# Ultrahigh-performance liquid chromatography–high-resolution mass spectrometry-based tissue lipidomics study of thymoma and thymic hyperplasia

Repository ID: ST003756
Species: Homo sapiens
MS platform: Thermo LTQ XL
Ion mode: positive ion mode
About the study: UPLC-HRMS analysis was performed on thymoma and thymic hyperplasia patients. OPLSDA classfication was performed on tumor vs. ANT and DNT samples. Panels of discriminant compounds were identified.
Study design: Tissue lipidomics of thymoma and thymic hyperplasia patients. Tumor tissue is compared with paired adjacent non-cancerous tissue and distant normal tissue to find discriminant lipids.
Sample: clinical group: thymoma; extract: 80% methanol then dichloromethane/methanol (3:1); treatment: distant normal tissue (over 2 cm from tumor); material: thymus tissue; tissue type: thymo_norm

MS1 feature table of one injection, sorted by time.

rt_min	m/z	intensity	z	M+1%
0.98	346.331	8.8e3	-	-
0.98	652.415	8.1e3	-	-
0.98	550.347	8.0e3	-	-
0.98	371.362	7.6e3	-	-
0.98	526.429	6.7e3	-	-
0.98	205.074	6.5e3	-	-
0.98	614.480	6.3e3	-	-
0.98	130.590	5.8e3	-	-
0.98	146.165	3.6e3	-	-
0.98	203.052	3.1e3	-	-
0.99	548.368	4.0e4	1	27
0.99	429.403	2.6e4	-	-
0.99	1001.653	2.5e4	1	63
0.99	704.447	1.6e4	1	34
0.99	1009.620	1.6e4	-	-
0.99	622.404	1.2e4	-	-
0.99	620.390	1.1e4	-	-
0.99	504.340	1.0e4	-	-
0.99	120.078	7.9e3	-	-
0.99	462.295	7.8e3	-	-
0.99	446.418	7.7e3	-	-
0.99	665.447	7.4e3	-	-
0.99	339.288	6.6e3	-	-
0.99	489.395	6.2e3	-	-
0.99	420.147	5.4e3	-	-
0.99	303.231	4.9e3	-	-
0.99	690.431	4.4e3	-	-
1.01	959.607	6.4e4	1	47
1.01	380.336	2.5e4	1	21
1.01	445.366	2.3e4	-	-
1.01	522.336	2.1e4	-	-
1.01	427.356	1.9e4	1	24
1.01	636.420	1.6e4	1	31
1.01	485.358	1.3e4	-	-
1.01	692.447	1.0e4	1	30
1.01	328.320	1.0e4	-	-
1.01	254.247	7.8e3	-	-
1.01	364.341	7.8e3	-	-
1.01	314.268	6.6e3	-	-
1.01	564.258	5.9e3	-	-
1.01	492.402	5.6e3	-	-
1.01	1038.704	4.8e3	-	-
1.01	102.125	4.4e3	-	-
1.01	556.337	4.4e3	-	-
1.01	338.341	3.7e3	-	-
1.01	624.384	3.3e3	-	-
1.02	326.377	6.2e4	-	-
1.02	336.310	3.5e4	-	-
1.02	322.273	2.5e4	-	-
1.02	550.269	1.9e4	-	-
1.02	305.247	1.6e4	-	-
1.02	284.294	1.3e4	-	-
1.02	482.403	1.2e4	-	-
1.02	660.421	1.1e4	-	-
1.02	337.273	4.6e3	-	-
1.02	906.254	3.9e3	-	-
1.02	517.427	3.8e3	-	-
1.02	235.180	3.7e3	-	-
1.02	189.097	3.4e3	-	-
1.02	580.358	3.4e3	-	-
1.04	292.284	2.6e4	-	-
1.04	480.290	2.2e4	-	-
1.04	350.304	1.4e4	-	-
1.04	438.377	1.3e4	-	-
1.04	662.435	1.1e4	-	-
1.04	879.538	7.4e3	-	-
1.04	275.258	6.0e3	-	-
1.04	231.116	5.4e3	-	-
1.04	556.381	5.4e3	-	-
1.04	510.353	5.1e3	-	-
1.04	320.315	4.8e3	-	-
1.05	394.351	8.8e3	-	-
1.05	718.462	4.0e3	-	-
1.05	437.191	3.7e3	-	-
1.07	364.214	7.6e3	-	-
1.07	302.245	5.9e3	-	-
1.07	456.288	5.7e3	-	-
1.07	139.050	3.9e3	-	-
1.09	325.321	2.2e4	1	19
1.09	824.562	1.6e4	1	50
1.09	482.359	1.5e4	-	-
1.09	388.392	1.1e4	1	32
1.09	601.332	9.2e3	-	-
1.09	618.360	9.1e3	-	-
1.09	468.067	9.0e3	-	-
1.09	554.174	8.7e3	-	-
1.09	532.337	7.9e3	-	-
1.09	470.063	6.5e3	-	-
1.09	716.547	5.2e3	-	-
1.09	734.021	4.9e3	-	-
1.09	583.322	4.7e3	-	-
1.09	488.299	4.7e3	-	-
1.09	716.394	4.6e3	-	-
1.09	263.236	3.8e3	-	-
1.10	314.341	5.8e4	1	14
1.10	526.312	3.9e4	1	13
1.10	676.452	2.2e4	1	33
1.10	103.111	1.9e4	-	-
1.10	350.325	1.1e4	-	-
1.10	438.296	7.0e3	-	-
1.10	711.502	6.8e3	2	95
1.10	298.346	5.6e3	-	-
1.10	518.367	5.5e3	-	-
1.10	694.425	5.4e3	-	-
1.10	840.555	4.7e3	-	-
1.10	532.175	3.8e3	-	-
1.12	808.567	6.0e4	1	39
1.12	354.335	1.8e4	-	-
1.12	878.535	1.4e4	-	-
1.12	508.374	1.1e4	-	-
1.12	528.180	9.5e3	-	-
1.12	546.397	7.8e3	-	-
1.12	678.431	7.4e3	1	36
1.12	862.540	5.4e3	1	61
1.12	864.555	5.4e3	-	-
1.12	341.315	4.9e3	-	-
1.12	628.497	4.9e3	-	-
1.12	652.380	4.3e3	-	-
1.12	147.112	3.7e3	-	-
1.12	265.007	3.5e3	-	-
1.12	240.180	3.4e3	-	-
1.12	188.127	3.2e3	-	-
1.14	116.143	2.9e4	-	-
1.14	399.393	1.9e4	1	25
1.14	806.551	1.7e4	1	33
1.14	558.353	8.6e3	-	-
1.14	689.488	8.5e3	2	60
1.14	838.540	6.5e3	1	62
1.14	221.060	6.4e3	-	-
1.14	850.578	5.6e3	-	-
1.14	820.531	4.9e3	-	-
1.14	847.550	3.8e3	-	-
1.14	246.242	3.5e3	-	-
1.14	833.569	3.2e3	-	-
1.14	326.268	3.1e3	-	-
1.15	822.546	3.1e4	1	43
1.15	270.315	2.0e4	1	13
1.15	638.400	1.2e4	-	-
1.15	834.582	1.1e4	1	69
1.15	324.216	1.1e4	-	-
1.15	667.475	1.0e4	2	67
1.15	645.464	9.7e3	2	78
1.15	848.561	7.5e3	1	59
1.15	250.955	7.4e3	-	-
1.15	584.471	6.3e3	-	-
1.15	878.630	4.2e3	-	-
1.15	429.288	4.1e3	-	-
1.15	850.600	3.7e3	-	-
1.15	828.534	3.1e3	-	-
1.15	196.154	3.1e3	-	-
1.17	436.341	5.0e4	1	18
1.17	103.122	3.0e4	-	-
1.17	623.450	1.2e4	2	69
1.17	141.113	1.0e4	-	-
1.17	750.488	8.7e3	1	31
1.17	528.144	8.7e3	-	-
1.17	372.346	6.1e3	-	-
1.17	354.310	4.7e3	-	-
1.17	734.494	4.2e3	-	-
1.17	830.560	4.2e3	-	-
1.17	552.423	3.2e3	-	-
1.19	115.122	1.8e4	-	-
1.19	374.361	1.5e4	-	-
1.19	601.437	1.3e4	2	42
1.19	804.535	1.2e4	-	-
1.19	540.444	8.2e3	-	-
1.19	416.213	5.2e3	-	-
1.19	531.175	3.9e3	-	-
1.20	511.518	2.6e4	-	-
1.20	622.405	2.0e4	1	28
1.20	422.346	1.4e4	-	-
1.20	530.146	1.3e4	-	-
1.20	579.423	1.0e4	2	59
1.20	496.419	7.6e3	1	27
1.20	432.287	4.4e3	-	-
1.22	328.320	1.3e4	-	-
1.22	557.412	1.0e4	2	60
1.22	452.393	6.1e3	-	-
1.22	273.290	5.9e3	-	-
1.22	526.291	4.7e3	-	-
1.22	429.296	4.3e3	-	-
1.22	516.367	4.0e3	-	-
1.24	550.384	6.7e3	-	-
1.24	561.533	6.3e3	-	-
1.24	535.397	6.2e3	-	-
1.24	227.211	4.4e3	-	-
1.24	413.265	4.3e3	-	-
1.24	428.408	4.1e3	-	-
1.24	532.225	4.0e3	-	-
1.24	209.153	3.9e3	-	-
1.24	530.123	3.7e3	-	-
1.25	327.336	3.5e4	1	14
1.25	366.230	2.4e4	1	17
1.25	694.462	1.6e4	1	35
1.25	458.304	1.2e4	1	28
1.25	996.759	9.0e3	-	-
1.25	665.574	7.1e3	-	-
1.25	472.355	6.0e3	-	-
1.25	444.361	5.7e3	-	-
1.25	513.385	5.7e3	-	-
